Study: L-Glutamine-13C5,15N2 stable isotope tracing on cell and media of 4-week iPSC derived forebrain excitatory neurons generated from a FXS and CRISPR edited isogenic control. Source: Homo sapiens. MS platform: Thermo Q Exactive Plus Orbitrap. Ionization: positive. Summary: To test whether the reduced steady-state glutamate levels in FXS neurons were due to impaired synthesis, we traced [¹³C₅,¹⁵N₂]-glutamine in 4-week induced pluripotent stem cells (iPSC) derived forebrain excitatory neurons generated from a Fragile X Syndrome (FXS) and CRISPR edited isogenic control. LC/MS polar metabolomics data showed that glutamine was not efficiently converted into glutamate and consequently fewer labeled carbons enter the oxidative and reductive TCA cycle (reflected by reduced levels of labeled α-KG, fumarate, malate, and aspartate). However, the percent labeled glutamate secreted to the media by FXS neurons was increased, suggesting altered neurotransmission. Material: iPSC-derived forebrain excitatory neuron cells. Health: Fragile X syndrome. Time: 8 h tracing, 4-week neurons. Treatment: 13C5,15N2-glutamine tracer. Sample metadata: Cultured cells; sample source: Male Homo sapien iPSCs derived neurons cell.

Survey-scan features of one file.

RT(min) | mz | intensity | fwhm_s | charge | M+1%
3.59 | 126.103 | 2.3e5 | 64 | - | -
3.59 | 144.927 | 2.1e5 | 53 | - | -
3.59 | 168.113 | 1.7e5 | 72 | - | -
3.59 | 208.060 | 1.6e5 | 21 | - | -
3.59 | 165.114 | 1.5e5 | 76 | - | -
3.59 | 162.103 | 1.3e5 | 53 | - | -
3.59 | 177.077 | 7.6e4 | 80 | - | -
3.59 | 236.164 | 5.3e4 | 9 | - | -
3.59 | 123.081 | 4.0e4 | 10 | - | -
3.61 | 128.954 | 7.1e5 | 52 | - | -
3.61 | 311.028 | 1.2e5 | 31 | - | -
3.61 | 94.046 | 5.8e4 | 10 | - | -
3.63 | 121.040 | 3.4e5 | 17 | - | -
3.63 | 100.022 | 3.1e5 | 21 | - | -
3.63 | 202.108 | 2.9e5 | 27 | - | -
3.63 | 135.067 | 1.3e5 | 86 | - | -
3.63 | 120.056 | 1.2e5 | 39 | - | -
3.63 | 257.103 | 1.2e5 | 17 | - | -
3.63 | 206.093 | 8.5e4 | 26 | - | -
3.63 | 93.045 | 5.6e4 | 13 | - | -
3.63 | 365.207 | 5.3e4 | 20 | - | -
3.63 | 221.122 | 4.5e4 | 10 | - | -
3.66 | 139.050 | 2.8e5 | 23 | - | -
3.66 | 106.087 | 2.5e5 | 40 | - | -
3.66 | 131.082 | 1.4e5 | 112 | - | -
3.66 | 163.133 | 8.8e4 | 72 | - | -
3.66 | 208.133 | 8.1e4 | 54 | - | -
3.66 | 192.088 | 6.0e4 | 21 | - | -
3.66 | 182.081 | 5.1e4 | 11 | - | -
3.66 | 129.139 | 4.4e4 | 19 | - | -
3.68 | 113.071 | 9.0e5 | 76 | - | -
3.68 | 134.081 | 2.0e5 | 14 | - | -
3.68 | 279.101 | 1.8e5 | 21 | - | -
3.68 | 156.102 | 1.7e5 | 37 | - | -
3.68 | 175.054 | 8.5e4 | 13 | - | -
3.68 | 266.080 | 8.5e4 | 20 | - | -
3.68 | 130.098 | 8.3e4 | 92 | - | -
3.68 | 154.123 | 8.2e4 | 59 | - | -
3.68 | 127.062 | 7.0e4 | 26 | - | -
3.68 | 286.958 | 6.2e4 | 22 | - | -
